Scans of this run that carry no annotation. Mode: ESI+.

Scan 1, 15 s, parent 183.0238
m/z 53.9796   3.1, 91.0969   4.3, 95.0496   4.5, 99.9547   6.7, 107.0016   3.7, 123.9755   4.9, 124.9499   11.2, 124.9591   4.4, 141.9860   100.0, 159.0028   8.7, 165.9964   6.9, 180.0851   3.8, 183.0236   34.1.

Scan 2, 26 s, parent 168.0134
m/z 98.0599   3.9, 116.9661   10.6, 130.9816   50.0, 140.1066   10.2, 144.9973   100.0, 150.0911   4.9.

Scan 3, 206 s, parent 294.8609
m/z 56.9652   4.5, 81.0698   3.2, 123.1173   3.5, 179.0013   13.6, 197.0121   100.0, 215.0226   40.3, 221.0966   8.5, 225.0909   5.1, 249.0911   15.2, 267.0544   46.3, 267.1005   31.1, 277.0856   3.8, 285.0650   17.8.

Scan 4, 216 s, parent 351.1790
m/z 90.9767   64.1, 184.1337   31.5, 235.0944   100.0, 351.1777   64.8.

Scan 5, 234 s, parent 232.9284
m/z 66.0495   29.4, 88.0758   89.7, 106.0863   100.0, 119.0851   38.8, 128.0197   37.0, 158.9262   41.0, 232.9279   40.5.

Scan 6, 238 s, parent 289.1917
m/z 90.9768   100.0, 133.0761   36.5, 220.9350   21.8, 289.1912   61.7.

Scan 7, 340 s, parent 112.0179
m/z 70.9420   100.0, 71.9295   4.7, 71.9405   10.0, 88.0043   3.6, 88.9524   54.0, 89.0019   30.3, 98.0072   20.2, 106.9630   14.2.

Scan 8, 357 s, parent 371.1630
m/z 55.0548   6.4, 57.0704   20.8, 67.9323   7.3, 83.0856   9.1, 97.1012   20.0, 125.0957   25.3, 127.1115   9.4, 189.1119   13.9, 212.0326   7.3, 237.0287   6.9, 241.2894   8.3, 272.7870   7.2, 318.9991   8.6, 371.1635   100.0.

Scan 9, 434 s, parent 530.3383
m/z 57.0703   15.3, 263.0465   14.5, 319.1088   29.9, 325.2958   4.7, 375.1721   100.0, 431.2345   41.2, 487.2998   23.3.

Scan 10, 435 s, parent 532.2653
m/z 57.0704   14.7, 263.0461   14.9, 319.1092   33.1, 375.1717   100.0, 431.2341   42.8, 487.2986   20.1, 532.2675   43.3.

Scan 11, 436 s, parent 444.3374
m/z 177.0279   1.7, 179.0675   10.2, 200.0031   1.6, 259.0340   10.4, 287.1009   1.8, 306.9243   1.8, 315.0968   11.7, 333.1055   3.6, 333.8979   1.9, 343.1629   3.7, 371.1589   2.2, 389.1693   11.5, 444.3372   100.0.

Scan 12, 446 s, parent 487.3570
m/z 57.0704   32.3, 133.1011   3.4, 134.1045   3.1, 263.0466   34.7, 319.1092   51.9, 375.1717   100.0, 431.2343   17.2, 487.3603   15.1.

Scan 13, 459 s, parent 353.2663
m/z 57.0122   3.5, 79.0318   3.9, 80.9479   18.6, 90.9766   16.9, 100.0526   4.2, 141.8573   4.1, 353.2661   100.0.

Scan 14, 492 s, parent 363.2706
m/z 90.9767   100.0, 158.9641   46.2, 226.9520   6.9, 344.0404   3.6, 363.2729   27.9.

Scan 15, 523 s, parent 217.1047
m/z 80.9480   100.0, 90.9766   33.8, 112.1456   4.2, 217.1047   79.8.

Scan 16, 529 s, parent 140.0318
m/z 57.9352   11.4, 74.0967   100.0, 114.0890   10.6, 116.9719   56.3.

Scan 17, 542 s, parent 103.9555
m/z 58.0656   10.0, 60.0813   4.8, 62.9295   100.0.

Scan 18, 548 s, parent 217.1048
m/z 80.9479   80.7, 90.9765   24.5, 105.9707   5.9, 217.1046   100.0.

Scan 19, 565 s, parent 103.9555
m/z 56.0430   3.7, 58.0656   9.1, 60.0813   3.1, 62.9295   100.0, 89.0741   4.3.

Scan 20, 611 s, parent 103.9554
m/z 52.6302   3.6, 55.1259   3.0, 62.9294   100.0, 63.5146   3.3, 71.0640   3.7.

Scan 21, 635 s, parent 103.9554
m/z 50.4030   5.7, 51.7107   5.1, 62.9294   100.0, 75.2292   6.1.

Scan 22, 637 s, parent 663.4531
m/z 57.0703   29.8, 327.0778   31.6, 383.1408   46.2, 439.2029   60.3, 495.2652   100.0, 496.2687   3.4, 551.3284   43.9, 607.3946   12.9.

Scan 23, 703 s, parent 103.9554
m/z 62.9294   100.0.

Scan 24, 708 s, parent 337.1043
m/z 64.9777   53.5, 200.9516   7.3, 337.1043   100.0.

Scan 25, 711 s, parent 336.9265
m/z 64.9777   100.0, 200.9518   14.1.

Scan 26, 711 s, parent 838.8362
m/z 68.0767   3.6, 68.0805   3.9, 90.9767   41.5, 91.8698   4.2, 101.9725   3.5, 158.9640   68.3, 176.8749   4.4, 209.9623   4.0, 226.9512   100.0, 256.1944   4.4, 294.9404   5.9, 336.9703   4.7, 362.9255   19.4, 430.9127   8.4, 510.8072   4.3.

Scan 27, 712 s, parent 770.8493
m/z 90.9766   47.6, 158.9638   57.5, 191.0674   4.4, 226.9514   100.0, 254.8684   4.7, 362.9257   13.5, 381.9070   4.1, 432.3880   4.2.

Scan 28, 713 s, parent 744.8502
m/z 64.9777   42.8, 90.9768   4.1, 158.9635   4.0, 159.0087   3.2, 171.9164   3.3, 200.9520   100.0, 214.7560   3.1, 226.9524   4.4, 336.9268   24.0, 404.9170   5.0, 531.9206   3.8.

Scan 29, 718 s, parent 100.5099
m/z 57.9352   34.4, 58.9431   12.5, 59.0608   9.1, 59.9307   100.0, 72.9373   17.0, 75.9455   16.3, 89.0019   35.1, 90.9477   10.5, 93.9559   13.2, 98.0072   19.4, 98.9612   3.5.

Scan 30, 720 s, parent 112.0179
m/z 70.9420   100.0, 71.9405   4.9, 88.0042   4.7, 88.9523   56.2, 89.0019   43.8, 98.0072   21.9, 106.9629   13.1.

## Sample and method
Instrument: Q Exactive
Method: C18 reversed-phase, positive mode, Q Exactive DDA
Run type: blank
Dataset: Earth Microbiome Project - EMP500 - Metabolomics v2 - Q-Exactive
